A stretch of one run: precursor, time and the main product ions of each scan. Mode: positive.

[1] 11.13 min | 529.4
529.4(100)
529.4(35)
527.4(43)
526.8(52)
526.3(59)
465.2(58)
463.2(30)
459.3(36)
437.9(28)
394.9(35)
363.2(29)
361.9(29)
329.0(34)
322.9(35)
300.9(43)
290.3(37)
281.3(30)
280.0(41)
266.0(27)
262.9(41)
242.9(42)
228.0(36)
227.0(28)
222.9(30)
199.1(41)
186.9(36)
176.0(30)
154.0(27)

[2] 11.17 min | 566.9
522.8(16)
517.8(23)
500.8(18)
498.9(18)
459.8(16)
457.2(17)
437.9(24)
430.9(45)
425.8(20)
393.3(23)
384.8(17)
369.9(26)
364.9(18)
364.9(21)
363.9(16)
362.9(76)
340.9(18)
322.9(26)
305.0(21)
304.3(19)
294.9(28)
266.0(17)
247.9(22)
238.1(18)
226.9(100)
176.0(18)
159.0(36)
158.0(22)

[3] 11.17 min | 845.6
845.6(100)
844.1(21)
843.7(19)
843.5(22)
800.7(25)
779.5(19)
750.3(23)
744.0(20)
721.5(20)
671.5(22)
669.4(24)
641.9(21)
569.3(21)
561.3(27)
529.8(19)
526.4(18)
516.8(20)
482.8(19)
410.8(25)
392.9(21)
382.3(18)
352.9(18)
334.8(21)
307.2(18)
305.0(20)
294.9(18)
257.2(22)
122.9(18)

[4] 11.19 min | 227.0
227.2(100)
227.1(39)
225.1(49)
211.1(19)
210.1(38)
202.0(31)
198.1(44)
197.1(53)
187.1(49)
185.1(50)
180.1(65)
169.1(54)
162.0(29)
161.8(71)
159.0(82)
151.0(46)
146.0(68)
141.0(38)
137.6(7)
116.0(54)
107.1(32)

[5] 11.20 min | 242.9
243.3(34)
241.2(100)
228.2(16)
222.9(41)
200.9(38)
184.1(48)
181.0(49)
176.0(35)
159.0(48)
134.1(45)
108.0(49)

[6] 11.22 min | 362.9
363.3(9)
363.3(16)
363.2(12)
363.1(3)
362.9(15)
361.1(12)
360.3(12)
302.9(12)
301.9(11)
300.9(5)
284.5(23)
282.9(16)
261.1(11)
228.0(9)
227.1(4)
227.0(43)
161.2(10)
160.0(13)
159.0(100)
152.9(14)

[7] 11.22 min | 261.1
261.4(7)
261.1(100)
261.1(15)
261.0(20)
259.1(15)
245.1(13)
171.6(16)
163.9(2)
163.1(20)
162.4(9)
154.1(7)
136.1(19)
135.0(16)
124.9(12)

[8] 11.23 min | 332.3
332.3(88)
330.2(46)
318.4(33)
303.7(40)
297.9(24)
285.0(47)
270.1(53)
266.0(53)
240.3(100)
229.5(57)
198.0(12)
159.0(37)
130.0(17)

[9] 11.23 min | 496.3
496.3(25)
496.3(17)
496.2(14)
493.5(11)
460.8(16)
458.1(13)
453.8(12)
450.8(12)
446.1(14)
444.0(14)
439.2(12)
430.9(14)
427.2(12)
399.2(14)
381.2(11)
363.8(11)
362.9(21)
322.9(11)
310.3(11)
305.0(14)
301.2(10)
300.9(16)
294.9(29)
293.1(11)
227.0(100)
224.9(11)
192.2(11)
159.0(21)

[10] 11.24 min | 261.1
261.3(5)
261.2(24)
261.1(100)
260.8(14)
248.1(15)
245.1(25)
242.5(23)
234.1(15)
231.1(30)
228.1(13)
217.8(11)
205.1(19)
170.1(27)

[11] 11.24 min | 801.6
801.6(100)
798.6(29)
769.4(28)
744.3(31)
739.2(27)
713.2(31)
702.2(26)
693.8(32)
692.4(33)
667.8(26)
623.8(26)
572.8(27)
526.8(26)
517.6(32)
512.8(38)
499.3(27)
488.8(30)
437.8(27)
384.3(47)
371.2(38)
322.2(39)
320.9(25)
284.9(25)
227.0(51)
189.0(29)
159.0(33)
135.0(26)
117.1(31)

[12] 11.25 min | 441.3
441.4(22)
441.3(50)
439.3(30)
438.5(26)
438.3(38)
397.8(19)
394.9(22)
372.2(23)
372.2(26)
371.2(100)
357.1(23)
355.0(20)
352.8(21)
346.8(26)
339.9(27)
324.9(38)
308.9(28)
300.9(22)
256.9(27)
243.9(33)
240.9(35)
227.2(30)
222.9(25)
184.9(24)
173.1(23)
171.6(23)
159.0(29)
135.0(28)

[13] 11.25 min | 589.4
589.6(41)
589.5(56)
589.4(40)
589.4(100)
587.5(39)
587.4(39)
587.4(94)
586.5(33)
574.5(44)
554.4(54)
545.2(31)
522.1(31)
519.4(37)
490.9(35)
485.8(30)
485.0(36)
448.8(45)
419.2(30)
400.9(42)
381.2(46)
352.9(29)
332.8(44)
319.3(52)
288.9(31)
265.1(48)
261.0(34)
215.1(42)
159.0(46)

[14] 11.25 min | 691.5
691.6(40)
691.2(42)
689.6(39)
689.5(98)
689.1(56)
645.5(38)
642.5(52)
641.9(39)
628.8(39)
623.7(47)
554.8(40)
454.7(56)
439.0(50)
422.9(52)
421.9(49)
404.2(38)
377.3(45)
369.2(43)
362.9(45)
348.9(51)
333.9(46)
311.3(53)
287.2(52)
253.0(38)
238.0(37)
226.9(39)
216.9(100)
119.5(63)

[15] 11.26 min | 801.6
801.7(28)
801.6(100)
775.4(28)
754.9(28)
730.8(34)
725.2(30)
722.2(28)
707.8(34)
683.7(32)
628.9(28)
617.7(28)
612.7(32)
609.2(29)
603.7(30)
602.8(36)
588.3(30)
538.3(31)
528.8(27)
517.6(28)
445.2(30)
414.3(35)
371.2(27)
331.9(33)
244.0(37)
227.0(29)
184.9(32)
130.9(33)
121.1(27)

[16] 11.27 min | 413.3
413.3(100)
413.3(53)
413.2(19)
411.5(27)
411.2(9)
410.3(24)
393.3(24)
389.2(38)
372.2(33)
371.2(60)
346.2(21)
344.1(16)
343.1(24)
330.9(16)
324.9(20)
317.2(14)
300.9(27)
277.1(37)
274.9(40)
262.9(36)
253.8(26)
243.1(33)
237.1(32)
222.9(34)
218.9(44)
200.9(31)

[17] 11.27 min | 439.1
439.4(13)
439.3(68)
439.2(92)
437.4(62)
437.3(43)
437.2(81)
437.0(66)
378.9(53)
372.2(64)
371.2(100)
370.1(72)
368.9(43)
324.9(85)
322.9(70)
308.9(92)
282.9(72)
225.4(11)
185.3(87)
168.1(53)
159.0(68)
111.8(9)

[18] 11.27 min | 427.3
427.4(9)
427.3(37)
427.2(9)
425.4(11)
425.3(11)
425.2(14)
408.7(7)
386.2(13)
385.2(15)
374.2(13)
369.2(18)
365.8(8)
362.9(17)
361.9(14)
358.2(13)
357.1(11)
334.1(11)
311.3(26)
294.9(10)
287.9(12)
260.1(13)
227.1(12)
227.0(100)
220.9(15)
218.9(15)
206.8(16)
159.0(15)
152.1(10)

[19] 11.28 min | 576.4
576.4(74)
576.4(100)
574.5(43)
574.4(39)
573.5(41)
573.4(82)
514.8(55)
493.8(42)
489.3(40)
482.8(39)
466.9(37)
436.8(42)
395.9(57)
395.4(41)
394.9(39)
371.2(40)
322.9(41)
321.2(44)
312.9(39)
306.9(44)
300.9(41)
277.2(45)
267.1(47)
262.9(48)
260.7(51)
240.9(47)
223.9(38)
148.4(38)

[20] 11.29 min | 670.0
670.0(100)
669.6(21)
668.1(25)
636.4(26)
624.8(30)
615.3(25)
606.0(27)
605.9(21)
604.3(20)
603.3(22)
558.8(21)
556.8(19)
545.8(25)
529.8(28)
529.7(20)
498.9(23)
490.8(19)
441.4(24)
430.9(21)
401.9(21)
385.2(21)
378.9(20)
311.3(26)
236.1(19)
228.0(23)
226.9(37)
173.2(26)
159.0(25)

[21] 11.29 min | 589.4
589.5(50)
589.4(59)
587.5(47)
587.4(100)
587.0(46)
586.6(59)
582.4(62)
551.2(46)
501.4(46)
499.4(69)
475.8(54)
460.8(49)
459.3(53)
385.9(47)
385.9(54)
354.2(46)
322.9(47)
320.9(51)
317.9(47)
317.0(47)
271.0(50)
259.1(62)
252.9(54)
229.0(65)
226.9(57)
218.9(64)
213.0(53)
173.1(69)

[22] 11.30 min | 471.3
471.4(28)
471.3(100)
471.1(34)
471.1(50)
469.4(32)
469.3(58)
468.8(38)
402.2(41)
402.0(30)
385.2(42)
356.8(42)
339.2(24)
339.0(39)
300.9(23)
288.8(22)
286.0(34)
279.1(22)
270.0(27)
266.0(78)
265.9(32)
256.1(35)
226.9(22)
219.5(32)
201.0(32)
198.7(29)
198.0(27)
172.1(30)
138.0(31)

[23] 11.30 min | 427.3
427.3(27)
425.4(17)
425.3(13)
401.8(9)
385.2(14)
385.0(11)
378.9(13)
371.2(17)
362.9(12)
362.9(14)
360.8(11)
357.1(10)
310.4(15)
308.9(10)
294.9(14)
291.9(16)
283.3(12)
252.9(8)
246.9(9)
227.0(100)
181.0(9)
160.1(6)
159.0(26)
148.9(11)

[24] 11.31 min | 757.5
757.5(100)
755.6(21)
705.4(19)
681.3(21)
681.2(19)
678.7(22)
677.8(17)
662.7(23)
659.8(20)
656.3(19)
649.8(22)
646.7(22)
622.9(23)
618.2(20)
591.4(17)
574.0(16)
530.8(16)
485.3(16)
482.9(17)
440.3(17)
430.9(22)
403.2(16)
387.3(17)
362.9(22)
284.9(18)
227.0(32)
216.9(18)
129.0(17)

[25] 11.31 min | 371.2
371.3(17)
371.2(21)
371.2(100)
369.4(17)
369.3(36)
369.3(31)
369.2(20)
369.2(8)
368.4(92)
360.1(11)
335.5(21)
330.3(14)
327.1(18)
326.3(11)
324.3(9)
309.2(17)
306.0(6)
305.9(18)
302.9(11)
283.3(15)
218.9(25)
217.9(27)
216.9(18)
195.0(22)
138.3(2)
135.0(16)
130.0(30)
124.3(19)

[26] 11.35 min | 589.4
589.8(43)
589.4(100)
589.2(48)
587.9(46)
587.5(37)
587.4(35)
586.4(53)
528.8(43)
526.9(44)
521.1(57)
485.8(46)
478.9(36)
476.8(46)
475.8(46)
458.8(36)
451.2(41)
419.1(35)
398.3(49)
385.9(38)
364.9(40)
324.9(44)
322.9(35)
315.0(51)
283.0(42)
262.9(46)
226.9(35)
163.0(34)
114.2(35)

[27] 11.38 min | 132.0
132.2(20)
132.1(36)
130.4(20)
130.2(34)
130.2(100)
130.0(36)
129.7(22)
124.0(39)
122.0(41)
111.0(48)
106.0(49)
104.0(33)
99.7(18)
99.5(72)

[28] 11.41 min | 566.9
567.2(24)
565.3(26)
564.4(19)
563.9(16)
563.4(15)
537.4(27)
534.3(21)
499.9(15)
488.8(22)
458.8(17)
450.8(16)
430.9(27)
364.9(13)
363.1(16)
362.9(39)
362.9(16)
294.9(25)
290.8(14)
282.3(17)
266.0(23)
228.0(20)
227.0(100)
225.3(22)
218.0(21)
168.8(15)
159.0(27)
107.1(24)
96.5(24)

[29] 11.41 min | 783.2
783.2(98)
781.5(62)
781.2(100)
780.5(91)
748.6(42)
738.8(46)
727.8(41)
712.8(62)
689.7(37)
658.2(58)
617.9(35)
569.8(50)
546.2(38)
529.8(44)
515.9(35)
514.9(41)
513.0(39)
502.8(53)
495.3(42)
420.9(42)
395.2(37)
380.9(42)
378.9(42)
371.2(42)
227.0(45)
218.9(44)
193.0(49)
157.5(50)

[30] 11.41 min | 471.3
471.3(37)
471.2(20)
471.1(32)
469.4(25)
469.3(41)
469.1(15)
469.1(21)
468.5(23)
468.3(25)
442.0(16)
430.3(16)
407.9(13)
401.9(14)
394.3(22)
375.1(26)
359.9(14)
312.9(18)
301.2(17)
271.0(12)
268.1(23)
266.0(100)
265.1(13)
247.9(12)
226.9(30)
184.9(21)
175.0(19)
160.3(13)
116.0(19)

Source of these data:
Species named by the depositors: Montastraea annularis
MS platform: maXis
Run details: method: maXis
Dataset: M annularis microbial community isolates
